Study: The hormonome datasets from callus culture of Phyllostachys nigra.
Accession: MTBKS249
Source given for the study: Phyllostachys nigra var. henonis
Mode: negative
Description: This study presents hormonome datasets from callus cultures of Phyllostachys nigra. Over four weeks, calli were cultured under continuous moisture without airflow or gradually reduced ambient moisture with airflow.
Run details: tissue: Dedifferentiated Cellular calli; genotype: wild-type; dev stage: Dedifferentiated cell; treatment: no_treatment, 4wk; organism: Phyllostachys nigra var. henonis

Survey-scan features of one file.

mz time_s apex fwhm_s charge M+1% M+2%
347.162 531 5.9e4 6 - - -
349.151 532 3.1e5 15 - - -
347.145 533 1.2e4 5 - - -
347.199 536 1.9e3 3 - - -
347.191 542 6.7e4 5 - - -
349.163 543 1.5e6 5 - - -
349.224 545 7.0e4 6 - - -
347.117 545 7.5e3 14 - - -
347.080 545 3.0e3 8 - - -
349.213 549 1.7e3 4 - - -
347.199 549 2.3e3 3 - - -
349.094 553 2.9e5 5 - - -
349.187 553 2.3e5 15 - - -
347.227 554 6.1e3 6 - - -
346.995 556 8.1e4 48 - - -
347.038 558 1.3e3 3 - - -
347.198 561 3.9e3 14 - - -
349.162 562 3.6e3 5 - - -
347.126 563 2.8e5 9 - - -
349.141 565 3.1e4 7 - - -
347.135 565 3.9e5 5 - - -
347.007 569 1.9e3 2 - - -
347.078 569 7.5e3 4 - - -
349.051 569 3.7e3 3 - - -
179.108 574 1.8e3 27 - - -
179.072 575 5.1e4 10 - - -
179.088 578 4.3e4 6 - - -
174.092 579 5.3e2 2 - - -
179.014 580 2.9e4 62 - - -
174.020 580 1.7e3 11 - - -
179.119 582 5.1e3 5 - - -
179.091 584 1.9e3 6 - - -
179.030 584 6.2e2 2 - - -
174.020 584 1.6e3 10 - - -
174.085 590 1.0e5 6 - - -
178.978 590 2.4e4 83 - - -
174.122 594 7.7e3 6 - - -
179.056 594 6.7e3 44 - - -
174.097 595 1.8e3 8 - - -
174.049 601 1.4e3 21 - - -
179.035 604 1.4e5 8 - - -
174.020 605 1.8e3 18 - - -
179.048 607 6.8e4 6 - - -
174.097 610 6.3e2 2 - - -
179.002 611 2.1e3 5 - - -
179.010 612 1.1e4 19 - - -
179.048 615 3.0e3 2 - - -
179.119 617 8.8e3 5 - - -
179.048 618 3.1e3 3 - - -
174.049 619 1.6e3 3 - - -
174.097 619 2.6e3 9 - - -
179.048 620 2.5e3 2 - - -
178.999 621 4.4e3 119 - - -
179.083 621 9.4e2 4 - - -
174.122 623 5.4e3 8 - - -
179.072 625 4.1e4 9 - - -
174.041 627 2.2e3 40 - - -
179.056 627 6.0e3 75 - - -
179.083 628 1.2e3 7 - - -
178.994 633 3.5e3 106 - - -
179.095 633 2.6e3 4 - - -
179.079 634 2.8e3 3 - - -
179.088 635 5.5e5 7 - - -
179.080 637 3.6e3 4 - - -
174.085 638 5.1e4 8 - - -
179.097 638 2.4e3 5 - - -
174.110 641 1.4e3 5 - - -
174.056 644 1.8e4 8 - - -
179.046 652 2.7e3 11 - - -
179.062 658 1.5e3 2 - - -
174.077 658 7.8e2 2 - - -
174.110 661 2.2e3 7 - - -
179.071 661 4.1e5 8 - - -
174.122 663 2.2e4 6 - - -
179.082 665 1.2e3 3 - - -
174.085 666 2.9e4 14 - - -
174.049 669 1.5e3 10 - - -
179.062 670 1.8e3 4 - - -
174.077 670 3.7e3 8 - - -
174.122 672 1.7e4 12 - - -
179.071 673 3.7e5 8 - - -
174.092 674 6.5e2 3 - - -
174.020 679 1.9e3 19 - - -
179.026 681 4.0e3 3 - - -
179.035 683 8.0e5 8 - - -
174.049 684 1.3e3 9 - - -
179.045 685 3.5e3 4 - - -
174.077 689 1.2e3 3 - - -
263.056 692 3.8e3 18 - - -
269.159 692 1.7e3 5 - - -
269.115 692 1.5e3 17 - - -
269.249 696 1.5e3 9 - - -
269.151 698 2.5e3 3 - - -
263.129 698 4.0e3 24 - - -
269.067 698 2.8e3 27 - - -
263.093 700 2.6e4 9 - - -
262.934 701 8.3e2 2 - - -
269.059 702 9.0e2 4 - - -
269.249 703 1.7e3 4 - - -
268.999 703 9.5e2 3 - - -
263.140 708 4.5e3 8 - - -
269.059 710 2.3e3 8 - - -
269.151 711 3.1e3 10 - - -
269.159 713 1.6e3 3 - - -
269.159 716 2.2e3 3 - - -
269.060 716 7.3e2 2 - - -
263.124 717 2.3e3 3 - - -
269.151 721 3.5e3 8 - - -
269.249 721 1.4e3 5 - - -
269.167 724 8.8e3 6 - - -
269.094 727 1.1e4 5 - - -
263.129 728 3.5e4 7 - - -
269.115 729 5.2e3 14 - - -
263.113 730 6.4e3 6 - - -
263.140 731 5.0e3 7 - - -
269.103 731 2.0e5 10 - - -
263.077 734 7.0e3 103 - - -
269.088 735 5.7e3 10 - - -
269.176 736 1.4e4 6 - - -
269.123 738 1.8e4 6 - - -
269.023 740 1.7e3 3 - - -
263.150 740 5.4e4 5 - - -
269.060 741 2.0e3 8 - - -
263.140 742 1.7e3 4 - - -
269.093 743 5.0e4 5 - - -
263.176 745 1.1e3 3 - - -
269.159 745 2.8e4 5 - - -
269.046 747 4.9e3 8 - - -
268.980 747 1.3e3 2 - - -
263.104 747 8.6e5 6 - - -
269.151 749 1.0e4 6 - - -
269.006 749 1.3e3 4 - - -
263.140 750 6.8e3 9 - - -
269.059 751 2.4e3 8 - - -
263.041 752 1.5e3 4 - - -
263.093 756 3.8e5 5 - - -
269.159 758 2.4e3 8 - - -
262.976 760 1.9e3 9 - - -
263.041 760 1.4e3 6 - - -
269.150 761 1.8e4 5 - - -
263.056 762 3.0e3 19 - - -
263.069 762 2.9e3 11 - - -
269.046 766 1.9e3 6 - - -
263.150 768 9.6e3 6 - - -
262.976 770 1.5e3 4 - - -
263.129 772 4.2e4 5 - - -
269.176 775 3.6e4 6 - - -
269.159 777 3.2e3 7 - - -
269.130 778 8.5e3 4 - - -
269.103 779 4.9e4 8 - - -
269.249 782 1.2e3 2 - - -
269.025 782 9.5e2 3 - - -
263.177 782 5.0e3 4 - - -
269.166 784 8.6e5 5 - - -
269.175 787 2.4e4 9 - - -
263.129 787 4.4e5 6 - - -
263.114 789 5.2e3 10 - - -
269.025 789 2.5e3 6 - - -
263.025 790 3.3e3 5 - - -
263.035 790 1.5e3 3 - - -
269.046 790 2.0e3 9 - - -
269.139 792 1.8e5 7 - - -
262.976 793 1.1e3 3 - - -
263.035 794 1.8e3 5 - - -
268.999 797 5.3e4 6 - - -
269.123 799 8.7e3 8 - - -
269.151 799 6.2e3 6 - - -
263.177 800 1.7e3 4 - - -
269.249 800 1.2e3 3 - - -
269.068 801 4.6e3 7 - - -
263.041 802 1.6e3 3 - - -
269.176 802 1.9e4 6 - - -
269.159 804 3.6e4 8 - - -
263.069 805 2.6e3 12 - - -
269.249 806 1.2e3 5 - - -
263.056 806 4.5e3 12 - - -
263.035 806 1.9e3 10 - - -
263.177 807 1.6e3 6 - - -
269.212 807 6.6e3 179 - - -
263.041 807 1.4e3 4 - - -
262.976 808 1.4e3 2 - - -
268.999 811 2.2e4 6 - - -
269.080 812 5.5e3 5 - - -
269.088 813 1.4e4 35 - - -
269.095 813 1.8e3 6 - - -
269.151 814 2.3e3 10 - - -
269.006 815 1.4e3 4 - - -
269.166 815 1.6e3 3 - - -
263.041 818 1.5e3 13 - - -
269.006 822 1.4e3 5 - - -
269.249 822 1.2e3 4 - - -
269.115 822 8.5e3 35 - - -
262.988 823 1.0e4 7 - - -
269.167 825 1.4e3 5 - - -
263.149 825 3.9e3 11 - - -
268.998 827 1.6e3 4 - - -
269.005 827 1.0e3 3 - - -
263.049 828 1.1e3 5 - - -
263.069 831 1.9e3 10 - - -
263.113 831 2.0e3 3 - - -
269.082 832 5.2e4 6 - - -
269.176 832 2.1e4 11 - - -
269.167 834 1.9e3 4 - - -
269.151 835 3.0e3 6 - - -
263.041 835 1.6e3 10 - - -
269.123 839 4.7e3 12 - - -
269.159 840 1.3e3 7 - - -
269.059 840 2.2e3 5 - - -
269.006 840 1.2e3 4 - - -
263.035 841 1.8e3 5 - - -
263.069 842 2.0e3 4 - - -
269.167 842 1.2e3 3 - - -
263.113 844 3.3e3 19 - - -
268.999 845 1.0e4 7 - - -
263.140 846 4.3e3 6 - - -
263.069 846 1.4e3 7 - - -
263.042 846 1.2e3 3 - - -
269.082 847 1.4e3 3 - - -
263.086 848 1.5e3 5 - - -
269.151 850 1.9e3 10 - - -
268.980 851 1.4e3 6 - - -
263.177 855 1.9e3 5 - - -
263.035 855 1.4e3 7 - - -
269.176 856 2.2e5 8 - - -
263.056 857 2.4e3 10 - - -
263.104 859 1.9e4 8 - - -
269.017 861 2.2e3 5 - - -
263.093 862 1.3e4 25 - - -
269.059 863 1.2e3 3 - - -
269.151 864 1.4e3 5 - - -
268.999 866 2.5e3 8 - - -
263.006 866 2.4e4 6 - - -
263.140 866 1.3e4 7 - - -
269.005 866 1.2e3 2 - - -
263.150 868 1.8e3 3 - - -
269.123 868 2.7e3 6 - - -
269.067 868 2.6e3 8 - - -
269.082 868 2.1e3 3 - - -
269.130 868 1.4e3 6 - - -
263.069 869 1.6e3 6 - - -
208.940 871 2.3e3 15 - - -
209.072 871 1.1e3 3 - - -
209.057 873 1.2e3 3 - - -
214.117 876 1.6e5 6 - - -
209.102 877 2.4e3 8 - - -
208.985 878 1.8e3 14 - - -
209.077 879 1.7e3 6 - - -
214.145 882 4.7e6 6 - - -
209.067 884 1.0e4 149 - - -
209.057 885 1.5e3 24 - - -
209.013 885 1.3e3 3 - - -
209.155 887 7.5e2 3 - - -
209.077 887 1.2e3 4 - - -
214.081 889 7.9e2 3 - - -
209.102 894 4.4e4 8 - - -
214.109 896 3.3e5 8 - - -
209.014 898 9.1e2 6 - - -
208.985 898 1.3e3 5 - - -
214.003 900 2.0e3 9 - - -
214.145 903 8.3e4 7 - - -
214.081 905 8.2e2 2 - - -
209.082 906 3.1e4 11 - - -
214.117 909 5.6e4 6 - - -
208.985 910 1.7e3 10 - - -
209.155 910 8.4e2 4 - - -
214.149 911 4.5e5 6 - - -
214.003 913 1.4e3 9 - - -
209.119 914 1.4e5 8 - - -
214.063 918 2.5e3 3 - - -
214.080 922 1.2e3 4 - - -
209.102 923 1.2e3 10 - - -
214.091 923 3.9e3 9 - - -
214.003 924 1.8e3 8 - - -
209.013 925 1.6e3 4 - - -
214.072 927 1.4e3 18 - - -
209.155 929 1.6e3 15 - - -
209.021 933 1.3e3 2 - - -
214.036 936 1.1e3 6 - - -
208.985 937 1.4e3 8 - - -
214.154 939 1.6e3 7 - - -
214.072 940 1.5e3 10 - - -
209.013 943 1.3e3 8 - - -
214.036 943 8.8e2 2 - - -
214.080 944 1.0e3 2 - - -
209.155 945 1.4e3 3 - - -
214.063 945 2.2e3 8 - - -
209.009 945 3.5e3 103 - - -
208.985 945 1.7e3 10 - - -
209.021 946 8.7e2 4 - - -
209.155 947 1.6e3 3 - - -
214.003 948 1.7e3 22 - - -
214.136 948 6.3e2 2 - - -
214.072 948 1.2e3 5 - - -
209.057 950 1.8e3 11 - - -
214.117 954 8.9e3 10 - - -
209.102 954 1.5e5 8 - - -
214.072 957 1.3e3 9 - - -
214.153 958 1.8e3 7 - - -
214.003 959 1.7e3 16 - - -
214.072 963 1.4e3 3 - - -
214.036 966 1.0e3 3 - - -
209.072 966 1.4e4 7 - - -
214.081 967 1.4e3 3 - - -
209.082 967 3.7e5 7 - - -
209.101 967 3.3e5 8 - - -
214.109 968 7.5e3 9 - - -
214.153 969 1.7e3 5 - - -
214.036 969 9.4e2 2 - - -
209.091 970 2.0e3 6 - - -
209.014 973 1.6e3 15 - - -
209.155 976 1.7e3 12 - - -
214.003 980 1.8e3 7 - - -
214.036 980 1.0e3 2 - - -
214.003 983 1.7e3 2 - - -
209.057 985 1.6e3 11 - - -
214.036 987 9.4e2 3 - - -
214.145 988 1.2e5 8 - - -
209.021 989 1.1e3 3 - - -
214.080 991 1.3e3 3 - - -
214.003 992 1.7e3 14 - - -
209.021 993 1.2e3 3 - - -
214.063 993 1.2e3 3 - - -
209.005 993 5.9e3 149 - - -
209.014 994 1.5e3 4 - - -
214.117 995 6.1e3 12 - - -
209.057 997 2.0e3 22 - - -
209.014 999 1.2e3 6 - - -
214.036 1000 8.2e2 2 - - -
208.985 1002 1.4e3 5 - - -
214.153 1003 3.7e3 10 - - -
214.072 1003 1.6e3 8 - - -
209.021 1003 1.1e3 4 - - -
214.036 1005 1.2e3 5 - - -
214.063 1006 1.6e3 9 - - -
214.080 1006 1.2e3 4 - - -
209.046 1008 6.4e3 149 - - -
209.102 1008 1.9e3 9 - - -
209.155 1009 1.8e3 15 - - -
208.940 1011 3.5e3 25 - - -
209.014 1011 1.0e3 4 - - -
214.153 1013 1.8e3 9 - - -
208.985 1015 1.6e3 6 - - -
214.003 1018 1.5e3 3 - - -
333.182 1022 1.6e4 5 - - -
331.072 1022 1.7e4 6 - - -
333.136 1023 8.1e3 29 - - -
331.140 1023 1.1e4 29 - - -
331.156 1025 4.5e3 8 - - -
331.187 1026 1.6e3 2 - - -
331.081 1028 1.2e3 2 - - -
333.208 1028 2.5e3 5 - - -
333.111 1030 1.6e3 2 - - -
331.205 1032 2.0e3 9 - - -
331.167 1033 6.8e3 12 - - -
331.156 1034 4.7e3 12 - - -
331.119 1035 1.2e4 9 - - -
331.249 1036 7.9e4 5 - - -
333.256 1037 2.8e3 3 - - -
333.111 1038 2.1e3 4 - - -
333.229 1038 2.4e3 10 - - -
331.131 1041 3.9e3 8 - - -
333.111 1041 2.3e3 2 - - -
331.223 1041 1.2e4 5 - - -
331.104 1042 9.6e3 28 - - -
331.266 1042 6.0e3 5 - - -
333.219 1046 2.6e3 9 - - -
331.000 1047 1.3e4 30 - - -
333.099 1047 2.2e3 4 - - -
333.031 1047 6.2e3 8 - - -
331.214 1048 1.0e5 9 - - -
333.245 1050 4.8e4 9 - - -
331.240 1050 6.4e6 9 - - -
333.192 1054 2.4e4 10 - - -
333.156 1054 7.5e3 16 - - -
331.156 1055 4.9e3 5 - - -
333.182 1055 2.9e3 2 - - -
333.229 1055 2.1e3 8 - - -
333.208 1056 1.1e3 3 - - -
333.022 1059 1.4e3 4 - - -
331.240 1061 4.0e6 8 - - -
333.245 1061 3.2e4 7 - - -
331.000 1063 1.4e4 59 - - -
333.229 1065 1.9e3 6 - - -
331.131 1065 2.7e3 3 - - -
331.120 1067 2.9e3 4 - - -
333.208 1068 1.4e3 3 - - -
333.120 1069 6.0e3 60 - - -
331.104 1070 9.1e3 56 - - -
333.208 1073 1.2e3 3 - - -
331.177 1074 7.7e4 17 - - -
331.167 1074 9.8e3 7 - - -
331.197 1077 2.1e3 4 - - -
333.168 1080 2.2e6 8 - - -
331.249 1080 9.4e4 7 - - -
331.193 1084 2.0e3 4 - - -
333.229 1084 2.3e3 8 - - -
333.110 1089 1.5e3 3 - - -
331.132 1090 1.4e3 2 - - -
333.255 1091 3.3e3 8 - - -
331.249 1091 1.2e5 7 - - -
